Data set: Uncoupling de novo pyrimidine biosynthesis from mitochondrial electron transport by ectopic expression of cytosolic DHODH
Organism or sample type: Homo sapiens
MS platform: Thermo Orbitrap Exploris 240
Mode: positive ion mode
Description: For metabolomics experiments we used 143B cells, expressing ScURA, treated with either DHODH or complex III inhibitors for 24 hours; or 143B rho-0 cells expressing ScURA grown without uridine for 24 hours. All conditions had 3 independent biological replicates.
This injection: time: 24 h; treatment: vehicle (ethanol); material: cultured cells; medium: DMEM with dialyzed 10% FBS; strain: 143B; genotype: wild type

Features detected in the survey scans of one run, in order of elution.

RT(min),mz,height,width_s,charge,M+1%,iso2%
7.38,313.176,7.9e4,6,-,-,-
7.40,686.098,1.0e6,10,1,28,-
7.40,240.144,2.1e5,4,-,-,-
7.40,132.073,2.1e5,6,-,-,-
7.40,72.081,2.0e5,13,-,-,-
7.40,166.107,1.7e5,9,-,-,-
7.40,212.088,1.6e5,7,-,-,-
7.40,91.052,1.4e5,7,-,-,-
7.40,284.135,1.3e5,6,-,-,-
7.40,156.991,1.3e5,10,-,-,-
7.40,173.081,8.9e4,8,-,-,-
7.41,251.124,9.2e5,9,-,-,-
7.41,306.181,3.7e5,14,-,-,-
7.41,179.091,2.2e5,38,-,-,-
7.41,708.081,1.7e5,4,-,-,-
7.41,100.039,1.3e5,15,-,-,-
7.41,95.060,1.2e5,15,-,-,-
7.43,298.097,2.5e5,10,-,-,-
7.43,828.179,1.7e5,6,-,-,-
7.43,224.113,1.6e5,10,-,-,-
7.43,378.285,1.3e5,20,-,-,-
7.43,530.219,1.0e5,6,-,-,-
7.43,330.140,1.0e5,10,-,-,-
7.45,185.032,2.3e5,16,-,-,-
7.45,191.040,2.3e5,7,-,-,-
7.45,86.060,2.1e5,32,-,-,-
7.45,73.902,9.1e4,7,-,-,-
7.45,400.244,8.9e4,4,-,-,-
7.45,220.133,7.0e4,7,-,-,-
7.45,176.971,6.8e4,7,-,-,-
7.46,405.209,9.5e5,11,1,19,-
7.46,235.634,3.1e5,16,2,36,-
7.46,83.060,2.1e5,10,-,-,-
7.46,213.095,1.6e5,10,-,-,-
7.46,130.086,1.3e5,9,-,-,-
7.46,470.261,1.3e5,6,-,-,-
7.46,371.316,1.2e5,16,-,-,-
7.46,332.186,1.1e5,8,-,-,-
7.46,635.101,9.4e4,6,-,-,-
7.46,110.027,9.2e4,9,-,-,-
